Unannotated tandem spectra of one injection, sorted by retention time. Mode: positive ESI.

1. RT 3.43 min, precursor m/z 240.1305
strong (>30%): 163.0730
medium (5-30%): 164.0762 117.0869 105.0290

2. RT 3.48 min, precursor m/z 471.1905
strong (>30%): 471.1906
medium (5-30%): 469.2809 468.2727 315.0946 301.0961 283.0833 263.0810 261.1093 259.0915 245.1361 245.0751 234.0795 233.0820 227.1248

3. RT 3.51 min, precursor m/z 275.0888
strong (>30%): 275.0886
medium (5-30%): 258.1185 253.0465 218.1116 218.0769 217.1816 216.0297 197.0981 192.9650 179.1424 179.0704 157.0844 126.0366
weak (<5%): 135.1016

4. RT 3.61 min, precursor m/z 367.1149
strong (>30%): 365.1360
medium (5-30%): 367.1177 365.1881 247.0832

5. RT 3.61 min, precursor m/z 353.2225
strong (>30%): 351.2128
medium (5-30%): 351.1715 333.1734 332.1140 239.1240 239.0894 233.0817 231.2139 227.0631 205.0809 197.1591 149.1308 149.0242 109.0931

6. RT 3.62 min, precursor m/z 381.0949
strong (>30%): 381.0902
medium (5-30%): 379.2071 349.1880 342.1358 335.1465 330.1075 321.2014 316.0566 289.1819 264.1362 233.0776 220.0519 189.1177 127.0712

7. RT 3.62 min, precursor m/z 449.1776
strong (>30%): 449.1779
medium (5-30%): 447.2670 447.2421 429.2516 245.1405 133.0600
weak (<5%): 259.1579 242.1478 241.1437 227.1162 208.1145 203.1300 189.1071 185.1216

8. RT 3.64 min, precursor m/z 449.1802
strong (>30%): 449.1775
medium (5-30%): 447.2317 351.2129 333.0953
weak (<5%): 447.3084 431.2422 429.2507 303.1413 276.1157 261.1246 227.1321 215.9731 209.0720 188.0698

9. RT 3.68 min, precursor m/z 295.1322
strong (>30%): 211.0742
medium (5-30%): 295.1307 293.2111 293.1663 277.2129 237.0907 212.0790 183.0773
weak (<5%): 282.0714 141.1315 123.1147

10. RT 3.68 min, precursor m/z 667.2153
strong (>30%): 353.0988 337.1046
medium (5-30%): 665.3821 354.1050 338.1078
weak (<5%): 665.3395

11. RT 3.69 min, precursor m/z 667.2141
strong (>30%): 353.1006 337.1046
medium (5-30%): 665.4346 665.3520 665.3104 664.3326 354.1075

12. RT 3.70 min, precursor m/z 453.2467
strong (>30%): 453.2479 451.2644
medium (5-30%): 433.2630 350.1701 335.1909 323.9875 317.2430 297.2324 293.1733 281.1645 276.2029 261.1095 210.1421 95.0444

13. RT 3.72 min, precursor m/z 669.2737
strong (>30%): 669.2700 353.0993 337.1046
medium (5-30%): 667.4022 667.3325 609.3063 609.2532 549.2273 429.1920 354.0998 353.1928 339.1120 338.1043 148.0843

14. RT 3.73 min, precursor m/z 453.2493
strong (>30%): 453.2471
medium (5-30%): 451.2735 451.2345 405.3182 398.0114 391.2752 303.1596 292.1581 263.1162 261.1150 227.1314 209.1571 195.0500 127.1035

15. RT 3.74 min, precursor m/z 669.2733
strong (>30%): 669.2704 353.1002 337.1041
medium (5-30%): 667.3492 609.2556 354.1035 339.1155 338.1069 337.2028
weak (<5%): 667.2891

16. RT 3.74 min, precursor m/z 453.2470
strong (>30%): 453.2487 451.2635
medium (5-30%): 451.1900 407.1727 371.1721 336.0829 318.1306 283.1586 282.0858 181.1106 181.0872 177.1229 173.1274 133.0632

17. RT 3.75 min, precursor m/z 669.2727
strong (>30%): 669.2703 353.1005 337.1046
medium (5-30%): 667.3282 667.2480 649.2731 610.2569 609.2598 549.2365 355.0996 338.1075 337.1977
weak (<5%): 354.0986 353.1589

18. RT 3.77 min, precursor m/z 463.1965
strong (>30%): 463.1944
medium (5-30%): 461.2884 461.2538 461.2020 443.2468 215.1677 111.0813
weak (<5%): 340.1325 312.3813 229.0825 226.1025 202.1105 182.0259 174.0541

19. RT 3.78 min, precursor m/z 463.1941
strong (>30%): 463.1940
medium (5-30%): 461.2548 261.1131
weak (<5%): 461.3044 461.2114 460.2645 443.2795 347.1046 308.1195 307.1674 300.1707 287.1147 261.1458 173.1323

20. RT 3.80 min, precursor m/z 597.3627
strong (>30%): 597.3542 595.3452
medium (5-30%): 595.2404 594.3305 576.2715 455.2433 371.2046 371.1732 337.1036 335.1374 267.1608 195.0974 163.1014 137.0577

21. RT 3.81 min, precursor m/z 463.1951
strong (>30%): 463.1946
medium (5-30%): 461.2947 461.2513 461.1969 460.3387 460.2334
weak (<5%): 355.7141 354.1498 347.1495 347.1153 335.2576 295.1648 277.1482 125.0916

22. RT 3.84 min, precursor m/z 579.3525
strong (>30%): 577.3876 577.3325 576.3317 337.1059
medium (5-30%): 522.3085 463.2661 395.1975 377.1426 368.2513 338.1104 337.2365 335.2147 267.1577 149.0635

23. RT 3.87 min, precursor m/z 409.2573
strong (>30%): 409.2585
medium (5-30%): 407.2382 397.6740 361.2081 349.1922 285.1336 284.1415 261.0474 251.1030 223.1424 205.0538 197.0833
weak (<5%): 381.1989 202.0652

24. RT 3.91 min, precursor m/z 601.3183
strong (>30%): 583.3123 413.2194 227.1290
medium (5-30%): 599.3328 598.3216 584.3110 435.2647 415.2276 414.2172 395.2171 371.0759 365.1414 337.1032 117.0912

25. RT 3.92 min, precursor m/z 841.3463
strong (>30%): 841.3463
medium (5-30%): 782.3420 781.3293
weak (<5%): 839.4924 839.4402 838.4048 837.5047 782.2751 723.3064 721.2936 541.2117 481.2388 285.1711 221.1277

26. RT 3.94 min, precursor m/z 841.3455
strong (>30%): 841.3438
medium (5-30%): 782.3256 781.3301 722.3068
weak (<5%): 783.3283 760.3282 721.3018 721.2526 399.2111 340.1952 339.2401 339.1968 227.1142 169.1012

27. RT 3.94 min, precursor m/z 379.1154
strong (>30%): 379.1149
medium (5-30%): 377.2236 377.1887 371.1852 254.1402
weak (<5%): 362.1562 347.2244 345.2458 343.2455 306.1360 235.1480 227.0057 220.1285 165.0718

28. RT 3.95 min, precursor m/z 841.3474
strong (>30%): 841.3454
medium (5-30%): 839.5016 837.4393 782.3298 781.3347
weak (<5%): 838.4610 783.3312 782.0527 721.3029 691.5299 661.2761 541.2391 395.2530 245.1113

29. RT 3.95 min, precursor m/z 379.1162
strong (>30%): 379.1140
medium (5-30%): 377.2311 377.1610 349.1966 306.0192 285.1820 275.2089 235.0881 227.0960 226.0115 191.0837 173.1344 125.0587 116.9801

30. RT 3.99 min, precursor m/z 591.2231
strong (>30%): 589.3904 589.3237 588.3586 575.2974 573.2697 337.1061 327.1636 261.1143 247.0555 205.0475 203.1240 203.1037 189.0877 137.0551

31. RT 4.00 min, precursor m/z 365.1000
strong (>30%): 365.1010
medium (5-30%): 211.0922
weak (<5%): 363.1770 322.1584 318.1570 262.1072 249.1526 243.1361 243.0991 223.1317 217.0534 197.0084 194.1204 180.9797

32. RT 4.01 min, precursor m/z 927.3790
strong (>30%): 927.3810
medium (5-30%): 868.3643 867.3643 807.3539 747.3246
weak (<5%): 924.6336 910.8614 869.3876 808.3393 797.1389 687.2901 525.3199 509.2468 437.1916

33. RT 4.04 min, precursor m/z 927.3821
strong (>30%): 927.3815
medium (5-30%): 867.3616 807.3391 687.3093
weak (<5%): 923.4894 868.3475 808.3499 627.2670 588.1722 567.2731 537.7156 437.2214 425.2309 419.2003

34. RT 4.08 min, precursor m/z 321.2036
strong (>30%): 321.2031
medium (5-30%): 319.1972 319.1502 317.1617 301.2270 281.1153 250.1044 248.1512 236.1752 205.0515 194.1122 179.0602 151.0941 145.0815

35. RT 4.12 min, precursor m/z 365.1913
strong (>30%): 365.1934
medium (5-30%): 363.2144 363.1168 353.2018 251.1073 249.1461 241.0889 237.1119 205.1160 196.1404 195.0969 193.1331 123.0389 109.0626

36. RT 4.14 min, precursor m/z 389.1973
strong (>30%): 389.1972 341.1282
medium (5-30%): 361.1343 359.1387 323.1157 301.1368 253.1068 249.1551 228.1989 215.1843 201.1517 190.1199 172.9402 136.9199

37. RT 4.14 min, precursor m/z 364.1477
strong (>30%): 349.2317 345.0997 344.2539 341.1293 307.1922 263.0718 249.0982 198.0220 191.0590 183.1394 173.1094 169.0910 131.9738 113.0381

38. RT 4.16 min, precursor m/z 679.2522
strong (>30%): 365.1355 337.1044
medium (5-30%): 677.4446 636.2089 635.2000 620.2226 366.1404 365.2299 365.1962 363.2107 338.1088 283.0300 184.0764 149.0556

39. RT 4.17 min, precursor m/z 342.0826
strong (>30%): 283.0261 149.0568 105.0299
medium (5-30%): 342.0796 340.1136 285.0261 284.0313 281.0294 265.0135 238.9995 212.9850 163.0715 150.0616 106.0320

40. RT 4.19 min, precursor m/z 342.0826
strong (>30%): 283.0263 149.0576 105.0295
medium (5-30%): 342.0840 340.1122 285.0257 284.0315 265.0135 238.9991 212.9809 163.0725 150.0613
weak (<5%): 281.0338

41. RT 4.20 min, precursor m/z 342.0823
strong (>30%): 283.0268 163.0728 149.0565 105.0295
medium (5-30%): 342.0823 340.1135 339.1021 287.0207 285.0285 284.0331 265.0148 238.9965 223.2068 212.9890

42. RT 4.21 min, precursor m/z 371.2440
strong (>30%): 371.2432
medium (5-30%): 369.3860 227.1265 189.1083 171.0997 149.0557 127.1079 125.0892
weak (<5%): 369.2967 351.2441 324.3190 319.1002 299.1046 290.9792

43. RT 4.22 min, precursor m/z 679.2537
strong (>30%): 366.1389 365.1365 337.1047
medium (5-30%): 677.4371 367.1339 363.1222 338.1115

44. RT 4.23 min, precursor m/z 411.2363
strong (>30%): 411.2383
medium (5-30%): 409.2759 409.1836 394.3908 393.3039 366.1754 337.1597 319.0304 240.1376 189.1268 149.0561
weak (<5%): 134.0982 134.0080 103.0503

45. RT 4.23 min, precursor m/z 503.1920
strong (>30%): 149.0568
medium (5-30%): 501.3243 337.1271 293.0996 193.0860 150.0587 105.0268
weak (<5%): 223.0610

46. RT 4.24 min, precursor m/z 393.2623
strong (>30%): 393.2621
medium (5-30%): 391.2378 374.7383 373.2296 333.6535 294.1256 150.0026 149.0613 139.1093
weak (<5%): 378.2207 331.2487 304.2310 287.2061 126.0482

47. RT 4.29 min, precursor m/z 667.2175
strong (>30%): 337.1056
medium (5-30%): 665.4153 664.4061 664.3613 512.1602 467.2704 373.2025 353.0988 351.2490 351.1740 338.1102 337.2375 309.1740 234.0858

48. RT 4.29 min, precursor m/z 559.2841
strong (>30%): 559.2804 557.3690 557.3179 539.3522 517.9540 457.1688 445.2574 396.6756 278.1332 245.1399 227.1265 201.7970 176.1094 102.0648

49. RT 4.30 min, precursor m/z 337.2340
strong (>30%): 337.2332
medium (5-30%): 335.2154

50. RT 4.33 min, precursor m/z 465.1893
strong (>30%): 465.1867
medium (5-30%): 463.3047 463.2596 463.1726 462.2744 458.8132 446.0279 379.1271 314.6989 293.1726 263.1953 260.2036 167.0921 112.1188

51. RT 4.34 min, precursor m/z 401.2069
strong (>30%): 401.2089
medium (5-30%): 399.3057 399.2512 385.2625 378.0016 369.1843 346.1441 327.1855 325.9899 313.1624 292.1158 176.0500 139.1238 133.9677

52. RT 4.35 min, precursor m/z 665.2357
strong (>30%): 351.1205 337.1050
medium (5-30%): 663.3992 352.1239 338.1055
weak (<5%): 353.1225

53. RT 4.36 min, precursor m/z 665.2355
strong (>30%): 351.1198 337.1053
medium (5-30%): 663.4124 352.1233 338.1071
weak (<5%): 339.1157

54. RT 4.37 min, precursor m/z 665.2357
strong (>30%): 351.1204 337.1057
medium (5-30%): 663.4091 663.3380 663.2846 662.3509 661.8954 357.1677 352.1208 351.0754 339.1129 338.1082 334.2116 333.2024

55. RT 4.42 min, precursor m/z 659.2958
strong (>30%): 345.1799
medium (5-30%): 657.4158 655.3849 473.2766 470.3284 366.1436 365.1432 357.1476 351.2005 347.2298 346.1859 337.1081 294.2291 81.0636

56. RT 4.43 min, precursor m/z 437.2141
strong (>30%): 437.2150
medium (5-30%): 435.2794 423.2037 413.1663 407.1455 406.1619 405.1027 381.1525 354.2006 342.1572 322.2872 314.6686 279.1452 277.1937

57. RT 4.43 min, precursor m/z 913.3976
strong (>30%): 913.4088
medium (5-30%): 911.5479 911.3449 910.4916 909.5031 853.3718 824.2156 743.9938 663.2728 583.3091 468.0070 455.1174 389.2177 183.1198

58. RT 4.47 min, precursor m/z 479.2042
strong (>30%): 479.2059
medium (5-30%): 477.3095 346.2005 121.0976
weak (<5%): 465.3075 462.2538 445.3007 315.1922 293.2058 253.0670 206.1272 198.0601 152.0715 147.1249

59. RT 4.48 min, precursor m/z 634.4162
strong (>30%): 454.3565 365.1364
medium (5-30%): 632.4164 632.3761 472.3637 455.3622 436.3441 424.3430 366.1421 337.1064 293.2129 172.0885 154.0871 142.0810

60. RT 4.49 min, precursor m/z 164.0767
strong (>30%): 164.0732 105.0293
medium (5-30%): 106.0337

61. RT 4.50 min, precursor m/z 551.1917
strong (>30%): 193.0831 149.0573
medium (5-30%): 549.3698 549.3355 548.3825 548.3237 341.1053 163.0721 150.0588
weak (<5%): 549.2899

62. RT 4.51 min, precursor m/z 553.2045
strong (>30%): 553.2032
medium (5-30%): 551.5625 551.3250 333.0945 193.0834 149.0566
weak (<5%): 551.6323 550.6198 550.5543 550.3351 281.1059 261.1076 150.0591 133.0866

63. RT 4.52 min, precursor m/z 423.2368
strong (>30%): 423.2343
medium (5-30%): 421.2685 421.1764 421.1465 380.1959 351.1429 344.1760 322.3172 275.1439 270.7401 211.1142 143.0958 138.9701 124.0391

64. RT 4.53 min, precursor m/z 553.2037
strong (>30%): 553.2036
medium (5-30%): 551.6539 551.3217 333.0937
weak (<5%): 551.5649 550.6525 550.3486 431.1639 388.3079 334.0973 262.1112 223.1448 149.0591 80.0510

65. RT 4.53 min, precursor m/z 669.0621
strong (>30%): 669.0598
medium (5-30%): 667.4117 667.0594 89.0539
weak (<5%): 667.2853 666.4182 365.1369 353.1896 254.1434 232.1282 221.1399 199.1201 188.0998 166.0869

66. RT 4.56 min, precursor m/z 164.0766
strong (>30%): 105.0292
medium (5-30%): 164.0770 106.0331

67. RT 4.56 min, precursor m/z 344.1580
strong (>30%): 163.0731
medium (5-30%): 164.0765 105.0291

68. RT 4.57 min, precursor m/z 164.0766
strong (>30%): 164.0765 105.0291
medium (5-30%): 106.0320

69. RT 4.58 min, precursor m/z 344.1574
strong (>30%): 163.0731
medium (5-30%): 164.0764 105.0291

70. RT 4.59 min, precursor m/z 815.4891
strong (>30%): 815.4862
medium (5-30%): 813.5065 813.0046
weak (<5%): 812.4792 639.3823 292.2343 291.2315 265.1633 221.1351 199.1240 188.1035 177.1108 133.0828 89.0558

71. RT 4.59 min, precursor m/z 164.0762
strong (>30%): 164.0758 105.0293
medium (5-30%): 106.0331

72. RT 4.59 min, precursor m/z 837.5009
strong (>30%): 837.4986
medium (5-30%): 835.5186 835.0176 834.4851
weak (<5%): 804.4857 495.2499 365.1337 291.2306 243.1520 177.1096 166.0885 133.0832 89.0546 87.0398

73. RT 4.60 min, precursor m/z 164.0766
strong (>30%): 164.0764 105.0294
medium (5-30%): 106.0324

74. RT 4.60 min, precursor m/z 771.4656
strong (>30%): 771.4603
medium (5-30%): 769.4842 768.9764 768.4531 177.1116 133.0832
weak (<5%): 760.9693 760.4680 738.9594 291.2318 265.1631 247.2043 221.1362 89.0543

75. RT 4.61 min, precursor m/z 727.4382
strong (>30%): 727.4344
medium (5-30%): 725.4576 724.9560 177.1106 133.0826
weak (<5%): 724.4281 716.4454 291.2316 265.1633 243.1504 221.1377 199.1234 155.0973 89.0547

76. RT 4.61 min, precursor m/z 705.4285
strong (>30%): 365.1363
medium (5-30%): 705.4210 366.1398

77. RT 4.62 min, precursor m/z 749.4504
strong (>30%): 749.4474
medium (5-30%): 747.4624 746.9693
weak (<5%): 746.4286 291.2340 265.1632 247.2068 243.1489 221.1404 177.1106 144.0735 133.0825 89.0551 87.0396

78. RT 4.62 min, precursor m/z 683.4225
strong (>30%): 681.4322 680.9244 366.1404 365.1357 291.2296 221.1378 199.1251 177.1103 133.0836 89.0541
medium (5-30%): 680.3979 247.2057 243.1507 155.0945

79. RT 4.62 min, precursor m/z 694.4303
strong (>30%): 692.4089 691.8974 691.3950 407.2027 291.2310 247.2063 232.1300 188.1016 177.1104 133.0822 89.0547
medium (5-30%): 355.2280 254.1402 144.0754

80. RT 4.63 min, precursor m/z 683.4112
strong (>30%): 683.4081
medium (5-30%): 681.4301 680.9294
weak (<5%): 680.4040 672.4203 366.1403 365.1382 291.2316 247.2057 221.1368 199.1239 177.1107 133.0820 89.0548

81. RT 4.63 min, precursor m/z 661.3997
strong (>30%): 661.3951
medium (5-30%): 659.4169 658.9144
weak (<5%): 658.3827 650.4017 365.1355 291.2314 247.2062 221.1384 199.1241 177.1103 165.0882 133.0830 89.0545

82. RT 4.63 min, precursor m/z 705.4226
strong (>30%): 705.4215 365.1356
medium (5-30%): 703.4424 702.9366
weak (<5%): 702.4124 694.4326 366.1387 291.2304 247.2061 221.1365 177.1097 166.0882 133.0827 89.0539

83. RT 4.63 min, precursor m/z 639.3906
strong (>30%): 639.3826
medium (5-30%): 133.0832
weak (<5%): 637.4044 636.9030 636.3740 628.8969 628.3922 291.2285 265.1609 247.2031 221.1372 199.1248 177.1107 89.0550

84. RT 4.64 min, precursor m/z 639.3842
strong (>30%): 639.3818
medium (5-30%): 637.4022 636.9012
weak (<5%): 636.3745 628.8909 628.3941 291.2319 247.2065 243.1524 221.1361 199.1240 177.1098 133.0826 89.0544

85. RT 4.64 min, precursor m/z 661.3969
strong (>30%): 661.3959
medium (5-30%): 659.4154 658.9177
weak (<5%): 658.3851 650.9010 650.3962 365.1371 291.2315 221.1371 188.1016 177.1112 155.0972 133.0825 89.0544

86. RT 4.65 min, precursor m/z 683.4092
strong (>30%): 683.4088
medium (5-30%): 681.4335 680.9293
weak (<5%): 680.4061 672.4111 366.1432 365.1399 338.1076 291.2305 221.1353 177.1102 133.0821 124.0790 89.0548

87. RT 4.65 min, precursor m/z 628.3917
strong (>30%): 628.3936 626.3655 625.8567 625.3578 451.2311 407.2039 333.2176 247.2071 188.1035 177.1094 166.0903 133.0822 89.0549 85.0962

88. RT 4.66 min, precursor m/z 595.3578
strong (>30%): 595.3560
medium (5-30%): 592.8781
weak (<5%): 593.3787 592.3492 584.8643 584.3690 291.2307 221.1396 199.1231 177.1109 155.0975 144.0731 133.0831 89.0542

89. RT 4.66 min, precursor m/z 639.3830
strong (>30%): 639.3813
medium (5-30%): 637.4062 636.9030 133.0822
weak (<5%): 636.4159 636.3784 291.2299 221.1377 210.1134 209.1154 177.1087 166.0889 144.0737 89.0543

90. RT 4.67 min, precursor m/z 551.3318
strong (>30%): 551.3305
medium (5-30%): 133.0815
weak (<5%): 549.3537 548.8450 548.3221 540.3318 291.2353 247.2047 243.1528 177.1114 166.0895 131.0664 121.0603 89.0556

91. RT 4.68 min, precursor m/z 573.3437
strong (>30%): 573.3435
medium (5-30%): 133.0835
weak (<5%): 571.3724 571.3366 571.0040 570.8660 570.6705 570.3323 562.3477 291.2276 199.1211 177.1103 146.0934 89.0548

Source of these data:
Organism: Homo sapiens
MS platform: maXis
Material: skin
Clinical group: healthy
Data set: DrugMetabolism
Tags: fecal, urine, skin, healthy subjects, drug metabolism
